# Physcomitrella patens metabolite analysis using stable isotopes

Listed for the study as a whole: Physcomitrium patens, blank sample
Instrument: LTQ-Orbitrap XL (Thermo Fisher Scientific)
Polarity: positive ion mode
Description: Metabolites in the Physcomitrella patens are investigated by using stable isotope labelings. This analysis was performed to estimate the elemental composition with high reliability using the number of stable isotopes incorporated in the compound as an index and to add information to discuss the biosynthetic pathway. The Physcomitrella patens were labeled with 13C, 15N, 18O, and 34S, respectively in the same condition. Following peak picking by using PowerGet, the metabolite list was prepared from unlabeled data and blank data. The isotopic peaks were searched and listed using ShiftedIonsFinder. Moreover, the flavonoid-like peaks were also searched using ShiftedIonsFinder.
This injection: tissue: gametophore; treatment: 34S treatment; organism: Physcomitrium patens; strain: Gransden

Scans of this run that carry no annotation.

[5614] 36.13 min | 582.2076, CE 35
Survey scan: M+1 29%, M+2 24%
mass_to_charge = [223.1075,281.2015,355.0883,371.0311,444.8384,518.4532,519.0605]
abundance = [48,37,110,999,43,62,90]

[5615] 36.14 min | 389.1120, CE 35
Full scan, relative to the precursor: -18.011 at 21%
mass_to_charge = [149.1944,166.9439,223.2410,280.9659,296.9622,307.9254,325.1664,326.2284,343.1821,344.1844,347.9634,352.9986,371.2103,372.3820]
abundance = [123,100,85,87,999,26,70,22,71,50,23,45,166,31]

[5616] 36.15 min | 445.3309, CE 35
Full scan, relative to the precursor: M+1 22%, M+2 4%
mass_to_charge = [320.1866,341.0004,382.2243,399.1537,399.8456,403.8967,427.1684,429.0418]
abundance = [179,81,26,85,811,55,63,999]

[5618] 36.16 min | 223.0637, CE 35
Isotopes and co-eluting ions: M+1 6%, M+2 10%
mass_to_charge = [182.9370,207.0511,208.0996,209.0732]
abundance = [39,999,199,90]

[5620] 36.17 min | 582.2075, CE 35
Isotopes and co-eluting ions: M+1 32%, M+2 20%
mass_to_charge = [207.1912,223.0800,281.1341,355.1536,370.9848,444.8450,518.4676,519.0837,536.4031]
abundance = [23,65,20,186,999,34,50,85,23]

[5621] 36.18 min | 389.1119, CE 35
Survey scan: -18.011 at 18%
mass_to_charge = [149.0377,223.0514,281.1100,296.9767,325.1254,326.1154,343.1096,344.0555,370.3024,371.0665]
abundance = [100,45,28,999,49,33,35,30,22,127]

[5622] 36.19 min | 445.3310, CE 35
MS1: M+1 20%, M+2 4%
mass_to_charge = [320.1894,341.0909,382.0780,399.0525,399.8701,427.1794,429.0225]
abundance = [227,112,35,135,764,43,999]

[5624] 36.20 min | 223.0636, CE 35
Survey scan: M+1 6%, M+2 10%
mass_to_charge = [183.1385,207.1241,208.1549,209.0503]
abundance = [41,999,200,77]

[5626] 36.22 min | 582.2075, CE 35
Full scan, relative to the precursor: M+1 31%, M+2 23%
mass_to_charge = [223.1497,355.1483,370.9514,445.0819,518.8658]
abundance = [45,144,999,26,102]

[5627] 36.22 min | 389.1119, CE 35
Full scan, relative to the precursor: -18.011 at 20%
mass_to_charge = [149.1558,166.8299,223.0721,296.9041,325.1927,326.2364,347.9142,371.0081]
abundance = [162,127,102,999,72,38,22,216]

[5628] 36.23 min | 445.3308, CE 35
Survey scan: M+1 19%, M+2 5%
mass_to_charge = [320.0573,341.1505,381.9539,398.4330,399.8152,427.1140,429.0785,430.1257]
abundance = [211,107,31,25,920,49,999,22]

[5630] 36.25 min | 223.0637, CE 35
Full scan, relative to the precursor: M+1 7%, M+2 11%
mass_to_charge = [183.0570,207.0743,208.1321,209.0596]
abundance = [49,999,192,82]

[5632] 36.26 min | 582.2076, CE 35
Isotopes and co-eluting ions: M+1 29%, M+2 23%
mass_to_charge = [223.1710,281.1038,296.9908,355.1840,370.9617,402.3057,518.8642]
abundance = [41,28,23,124,999,33,112]

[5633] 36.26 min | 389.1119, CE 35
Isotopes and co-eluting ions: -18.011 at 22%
mass_to_charge = [133.1121,149.1496,166.8524,223.1684,281.1671,297.0375,325.0241,342.9723,344.1508,370.3441,370.9651]
abundance = [31,155,82,80,53,999,59,44,54,39,143]

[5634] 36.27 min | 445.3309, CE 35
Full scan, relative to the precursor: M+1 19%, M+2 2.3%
mass_to_charge = [320.2249,340.1033,341.0940,399.0165,400.0047,403.7410,427.2021,429.0363,430.1296]
abundance = [124,26,104,124,792,30,87,999,21]

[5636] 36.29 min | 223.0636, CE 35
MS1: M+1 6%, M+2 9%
mass_to_charge = [183.0438,207.0564,208.0916,209.0384]
abundance = [60,999,190,89]

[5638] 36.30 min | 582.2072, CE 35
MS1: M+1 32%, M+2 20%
mass_to_charge = [207.1362,223.0954,281.0976,297.1215,355.1266,370.9948,402.2204,518.6928,536.0740]
abundance = [31,28,25,21,161,999,50,121,22]

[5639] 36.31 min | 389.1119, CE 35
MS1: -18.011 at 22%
mass_to_charge = [133.1160,149.0965,166.8792,223.0281,281.1163,296.9644,325.0009,325.9149,343.4214,344.2172,353.3351,371.0016]
abundance = [28,103,85,42,26,999,77,45,45,21,22,215]

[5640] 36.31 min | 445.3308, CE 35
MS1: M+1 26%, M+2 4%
mass_to_charge = [320.0386,336.2120,341.0200,382.2486,400.1397,403.8001,427.3187,429.0246]
abundance = [166,26,98,24,528,45,63,999]

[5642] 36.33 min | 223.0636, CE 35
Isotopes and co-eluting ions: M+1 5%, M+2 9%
mass_to_charge = [182.9441,207.1080,208.1452,209.0585]
abundance = [57,999,187,77]

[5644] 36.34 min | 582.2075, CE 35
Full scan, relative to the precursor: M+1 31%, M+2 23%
mass_to_charge = [223.0374,280.9154,355.0262,370.9737,402.3062,444.9309,518.3348,518.9693]
abundance = [36,21,147,999,28,20,27,65]

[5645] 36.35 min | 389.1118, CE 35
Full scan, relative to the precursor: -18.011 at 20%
mass_to_charge = [149.0836,166.8984,223.1263,281.0283,296.9420,325.1160,326.1574,343.1619,344.3232,370.9077,371.8310]
abundance = [118,62,85,31,999,51,29,70,27,153,25]

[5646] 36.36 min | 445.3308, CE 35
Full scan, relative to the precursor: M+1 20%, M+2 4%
mass_to_charge = [320.2364,341.0909,382.0664,399.1952,399.9493,403.8851,427.2174,428.9860]
abundance = [119,76,47,120,627,26,58,999]

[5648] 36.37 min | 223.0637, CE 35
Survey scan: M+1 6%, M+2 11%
mass_to_charge = [183.0482,207.0960,208.1053,209.0698,210.0338]
abundance = [72,999,199,91,20]

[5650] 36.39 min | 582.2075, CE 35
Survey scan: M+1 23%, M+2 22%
mass_to_charge = [223.1973,281.2482,355.1833,370.9023,402.2369,444.9067,518.2726,518.9193]
abundance = [39,28,144,999,37,22,26,131]

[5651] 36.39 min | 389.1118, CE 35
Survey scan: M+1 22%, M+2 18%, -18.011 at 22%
mass_to_charge = [149.1527,166.9480,223.1166,296.9962,307.1031,325.0934,326.2217,343.0459,344.0331,370.2991,371.0330]
abundance = [111,80,70,999,24,57,28,56,22,31,136]

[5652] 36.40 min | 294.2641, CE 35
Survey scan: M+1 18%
mass_to_charge = [249.0693,276.1860]
abundance = [999,22]

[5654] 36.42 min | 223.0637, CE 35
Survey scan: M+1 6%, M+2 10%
mass_to_charge = [183.0007,207.0518,208.1185,209.0966]
abundance = [71,999,190,82]

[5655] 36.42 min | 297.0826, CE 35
mass_to_charge = [281.0901]
abundance = [999]

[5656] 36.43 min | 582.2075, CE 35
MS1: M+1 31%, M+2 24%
mass_to_charge = [223.0642,355.0656,371.0151,402.2897,444.9391,518.7713]
abundance = [29,143,999,24,26,114]

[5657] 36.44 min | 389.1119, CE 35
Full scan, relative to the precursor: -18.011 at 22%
mass_to_charge = [149.1472,166.8353,223.1306,281.2212,297.0228,309.7129,325.0883,343.0459,343.9102,371.0147]
abundance = [103,62,34,30,999,23,58,34,30,154]

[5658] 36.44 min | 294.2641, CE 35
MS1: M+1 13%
mass_to_charge = [249.1418]
abundance = [999]

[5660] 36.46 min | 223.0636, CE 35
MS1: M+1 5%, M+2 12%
mass_to_charge = [182.9426,207.0647,208.0413,209.0874]
abundance = [79,999,207,93]

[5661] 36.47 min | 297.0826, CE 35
mass_to_charge = [279.2937,281.0434]
abundance = [21,999]

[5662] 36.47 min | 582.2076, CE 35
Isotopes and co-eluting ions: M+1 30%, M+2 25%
mass_to_charge = [207.0138,223.0850,281.1821,355.1439,370.3903,370.9963,518.8721,536.0859]
abundance = [32,68,25,182,104,999,108,21]

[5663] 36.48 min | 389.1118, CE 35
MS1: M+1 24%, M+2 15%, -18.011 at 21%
mass_to_charge = [149.0209,166.8199,222.9561,281.2489,296.9529,325.1335,326.1550,343.2783,344.0806,347.9405,371.0899]
abundance = [78,79,47,27,999,55,38,82,76,21,128]

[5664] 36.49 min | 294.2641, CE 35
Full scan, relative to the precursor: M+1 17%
mass_to_charge = [173.1228,249.0497,276.3410,277.1972]
abundance = [21,999,24,31]

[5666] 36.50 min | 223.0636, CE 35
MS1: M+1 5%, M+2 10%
mass_to_charge = [182.9871,207.0667,208.1413,209.0723]
abundance = [81,999,185,84]

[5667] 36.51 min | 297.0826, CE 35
mass_to_charge = [281.0618]
abundance = [999]

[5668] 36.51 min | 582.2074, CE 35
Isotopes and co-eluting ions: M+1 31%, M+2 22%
mass_to_charge = [223.1461,355.0215,371.0329,445.1525,518.8541]
abundance = [26,164,999,21,97]

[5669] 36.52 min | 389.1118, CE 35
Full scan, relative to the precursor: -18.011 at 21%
mass_to_charge = [149.0713,166.8758,223.1652,281.1250,296.8936,325.1530,326.2766,342.9749,344.1334,370.4531,371.1306]
abundance = [100,75,49,50,999,80,33,48,36,63,164]

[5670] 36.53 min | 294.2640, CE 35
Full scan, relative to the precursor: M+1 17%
mass_to_charge = [249.0254,276.1906,277.1897]
abundance = [999,33,32]

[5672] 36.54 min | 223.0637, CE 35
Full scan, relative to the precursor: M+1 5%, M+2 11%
mass_to_charge = [163.1557,183.0437,207.0760,208.0260,209.0568]
abundance = [24,81,999,197,85]

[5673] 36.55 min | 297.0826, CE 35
mass_to_charge = [281.0798]
abundance = [999]

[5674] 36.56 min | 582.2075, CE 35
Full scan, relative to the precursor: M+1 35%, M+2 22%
mass_to_charge = [207.1735,223.0752,355.1492,370.9385,502.9730,518.8766,536.4914,563.6081]
abundance = [39,43,137,999,22,89,36,21]

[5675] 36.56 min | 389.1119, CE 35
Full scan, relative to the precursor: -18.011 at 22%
mass_to_charge = [149.1138,166.8629,223.2054,281.1441,296.9563,325.1241,343.2754,370.2236,371.0373]
abundance = [115,47,43,23,999,82,62,39,97]

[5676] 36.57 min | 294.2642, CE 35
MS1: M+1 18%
mass_to_charge = [249.0427]
abundance = [999]

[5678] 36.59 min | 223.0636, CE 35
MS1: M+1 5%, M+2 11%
mass_to_charge = [163.1936,183.1332,207.0918,208.1136,209.0974]
abundance = [20,87,999,196,83]

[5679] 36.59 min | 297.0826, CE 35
mass_to_charge = [281.1092]
abundance = [999]

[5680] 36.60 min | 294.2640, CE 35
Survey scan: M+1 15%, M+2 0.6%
mass_to_charge = [249.0604]
abundance = [999]

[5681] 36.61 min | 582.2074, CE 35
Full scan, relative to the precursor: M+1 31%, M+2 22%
mass_to_charge = [207.0917,223.1126,355.0430,370.9614,518.6275]
abundance = [21,42,160,999,95]
